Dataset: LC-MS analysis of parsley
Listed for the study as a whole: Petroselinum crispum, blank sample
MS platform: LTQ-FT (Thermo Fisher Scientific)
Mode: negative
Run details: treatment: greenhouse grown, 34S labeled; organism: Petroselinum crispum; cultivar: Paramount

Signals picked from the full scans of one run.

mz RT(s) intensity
536.2487 3939 1.1e4
1041.4759 3939 1.1e4
1002.4664 3944 1.7e4
913.4178 3953 1.4e4
513.2702 3953 1.3e4
559.2754 3953 1.0e4
1116.5349 3957 2.8e4
651.2671 3957 1.5e4
1114.5384 3957 1.1e4
1027.4961 3962 4.3e4
1025.4985 3962 2.0e4
899.4383 3962 1.8e4
927.4331 3974 5.3e4
925.4364 3974 2.3e4
974.4698 3979 2.4e4
972.4732 3979 1.3e4
1036.5047 3983 2.1e4
1016.4810 3994 6.7e4
1014.4843 3994 3.1e4
1034.4939 3994 2.9e4
1069.5086 3994 1.5e4
1032.4923 3994 1.3e4
859.2818 3998 5.7e4
693.3329 4012 4.0e4
647.3275 4012 1.8e4
703.1661 4023 3.4e4
659.1770 4023 1.2e4
803.4056 4039 9.2e4
955.4268 4039 5.7e4
928.4641 4039 4.3e4
953.4316 4039 2.6e4
1006.4969 4039 1.7e4
927.4709 4039 1.2e4
849.4113 4045 5.1e4
867.4212 4045 2.4e4
1140.5442 4049 1.4e4
883.4162 4060 7.1e4
837.4116 4060 2.1e4
191.0563 4067 2.0e4
634.2962 4067 1.4e4
988.4850 4071 7.8e4
986.4881 4071 3.4e4
1006.4953 4071 1.3e4
841.4321 4078 4.2e4
839.4380 4078 2.0e4
285.1262 4099 1.8e4
580.9636 4108 1.1e4
1062.5204 4111 4.0e4
1060.5254 4111 1.8e4
869.4259 4111 1.6e4
1140.5403 4118 1.1e4
581.2404 4141 1.7e4
1350.3566 4144 5.4e4
1350.0381 4144 4.8e4
1350.6757 4144 4.7e4
1334.3769 4144 2.0e4
695.3492 4160 6.6e4
649.3439 4160 3.1e4
903.3932 4160 1.7e4
1032.5118 4165 2.3e4
954.4811 4170 7.8e4
1062.5209 4170 3.7e4
952.4832 4170 3.6e4
1060.5253 4170 1.7e4
1030.5158 4170 1.1e4
322.2027 4175 1.1e4
1094.5494 4179 1.5e4
883.4428 4179 1.3e4
687.3593 4183 1.2e4
641.3547 4187 1.3e4
613.3223 4206 9.5e4
634.2967 4210 2.0e4
659.3280 4214 1.4e4
550.2394 4228 7.0e4
548.2439 4228 3.4e4
308.0724 4228 2.4e4
1032.5106 4228 2.0e4
923.3121 4228 1.6e4
306.0767 4228 1.3e4
954.4807 4242 5.5e4
952.4844 4248 2.5e4
648.3126 4254 5.3e4
646.3166 4254 2.4e4
289.1083 4258 1.2e4
885.4304 4279 1.1e4
1094.5506 4283 1.5e4
581.2403 4288 2.5e4
347.1867 4299 1.3e4
923.3124 4304 8.9e4
1064.5350 4304 1.2e4
1044.5117 4312 1.3e4
909.3340 4317 1.2e4
397.1355 4331 6.5e4
711.3361 4331 4.1e4
738.3560 4331 2.5e4
1398.7367 4331 2.4e4
415.1461 4331 2.0e4
277.2177 4331 1.8e4
805.3227 4331 1.3e4
775.2821 4331 1.2e4
1044.5127 4355 1.1e4
799.4842 4368 2.0e4
956.4951 4373 2.3e4
802.5594 4373 1.2e4
954.4973 4373 1.1e4
1016.5197 4388 1.2e4
249.1862 4402 7.7e4
1017.5637 4402 4.6e4
507.2971 4402 3.9e4
253.0931 4402 2.1e4
548.2723 4402 1.4e4
521.2523 4407 3.2e4
675.3585 4416 1.2e5
397.1343 4416 1.4e4
503.1492 4420 9.1e4
309.1707 4420 1.0e4
1076.6160 4420 1.0e4
297.0767 4424 3.5e4
1060.2147 4424 3.0e4
854.1436 4424 1.9e4
1030.6190 4429 1.5e4
474.2617 4433 6.6e4
220.1470 4459 1.1e5
1072.7186 4459 3.0e4
609.3402 4459 2.6e4
625.3129 4459 1.6e4
779.4603 4463 2.9e4
531.2805 4473 6.3e4
1084.5409 4495 1.7e4
277.2176 4501 1.4e4
697.2284 4506 1.9e4
757.2499 4513 1.1e4
711.2447 4518 1.3e4
905.3014 4524 2.1e4
562.3153 4528 1.1e5
502.2947 4528 1.4e4
966.4439 4535 4.0e4
964.4464 4535 1.8e4
1022.4584 4540 1.9e4
855.5026 4540 1.1e4
490.1299 4546 1.3e4
309.1708 4546 1.1e4
784.4491 4546 1.1e4
339.2001 4556 1.2e4
677.3316 4561 1.2e4
705.3734 4567 1.6e4
687.3594 4571 4.5e4
833.4420 4577 5.7e4
447.2424 4577 2.5e4
677.3762 4587 1.3e5
397.1353 4587 1.6e4
450.2626 4598 1.3e4
502.2940 4610 5.0e4
713.2602 4616 8.9e4
483.2731 4622 4.6e4
727.2389 4631 2.2e4
653.3535 4642 1.2e4
505.2806 4648 1.1e5
279.1603 4669 3.4e4
723.3797 4677 7.3e4
677.3745 4677 3.6e4
533.2967 4687 1.3e5
487.2910 4687 3.6e4
883.4312 4687 1.5e4
251.2019 4687 1.4e4
339.2001 4698 1.3e4
330.9799 4703 1.3e4
279.2332 4709 1.2e5
953.5641 4709 3.5e4
1255.8244 4709 1.8e4
544.2656 4709 1.0e4
438.2626 4723 2.3e4
538.3156 4723 1.9e4
1182.7585 4735 3.2e4
357.2073 4735 1.8e4
518.2533 4744 1.1e4
433.2596 4750 2.5e4
397.1354 4772 4.2e4
689.3518 4772 2.3e4
1478.9245 4772 1.1e4
716.3703 4777 1.5e4
415.1465 4777 1.2e4
709.3801 4777 1.1e4
1130.6604 4781 6.9e4
576.2028 4781 1.3e4
279.2333 4785 8.2e4
953.5640 4785 8.0e4
1255.8236 4785 2.3e4
544.2653 4785 1.2e4
853.4214 4807 6.9e4
822.5279 4824 1.4e4
504.3098 4841 1.1e5
1083.6635 4841 3.7e4
279.2334 4841 2.0e4
1343.8762 4841 1.5e4
554.3024 4841 1.3e4
632.3183 4841 1.1e4
581.3211 4841 1.1e4
827.5513 4860 1.0e4
513.3072 4872 1.4e5
